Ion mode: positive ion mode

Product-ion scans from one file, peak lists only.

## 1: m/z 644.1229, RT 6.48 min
**up to 10%** 137.047 / 159.026 / 313.033 / 313.050 / 331.055 / 376.049 / 376.096 / 497.035 / 559.143
**over 40%** 291.069

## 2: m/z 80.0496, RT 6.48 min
**10 to 40%** 53.018
**over 40%** 53.038

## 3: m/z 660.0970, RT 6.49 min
**10 to 40%** 89.058 / 229.163 / 315.899 / 341.306 / 395.990 / 528.029 / 611.370
**over 40%** 291.060 / 307.037

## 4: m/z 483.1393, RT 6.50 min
**up to 10%** 129.060 / 137.046 / 196.767 / 267.263 / 293.804 / 429.014
**10 to 40%** 291.064 / 291.072
**over 40%** 159.032 / 215.058

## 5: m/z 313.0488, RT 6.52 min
**up to 10%** 87.043 / 125.058 / 149.018 / 176.966
**10 to 40%** 59.060 / 91.052 / 137.043
**over 40%** 181.009

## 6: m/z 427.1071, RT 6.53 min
**up to 10%** 116.990 / 232.958 / 252.997 / 283.164
**10 to 40%** 235.013 / 291.074
**over 40%** 159.028

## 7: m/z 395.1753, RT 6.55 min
**up to 10%** 59.059 / 110.071 / 222.010
**10 to 40%** 85.077
**over 40%** 127.098

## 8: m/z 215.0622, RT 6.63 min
**over 40%** 93.062 / 112.921 / 171.119 / 198.051

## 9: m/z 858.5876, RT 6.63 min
**up to 10%** 155.176 / 174.079 / 519.714 / 587.468 / 798.784
**10 to 40%** 858.597
**over 40%** 587.536

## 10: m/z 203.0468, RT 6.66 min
**10 to 40%** 58.991 / 110.021 / 140.149
**over 40%** 58.995 / 100.018 / 116.014

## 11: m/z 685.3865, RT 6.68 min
**up to 10%** 145.051 / 202.104 / 221.077 / 267.001 / 285.174 / 341.016 / 342.009 / 355.063 / 356.065 / 402.211 / 429.087 / 430.095 / 485.278 / 567.363 / 585.383 / 683.188 / 683.239
**10 to 40%** 284.185
**over 40%** 685.393

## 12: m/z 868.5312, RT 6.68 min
**up to 10%** 164.009 / 174.071 / 272.031 / 272.049 / 294.032 / 587.526 / 599.198
**over 40%** 597.486
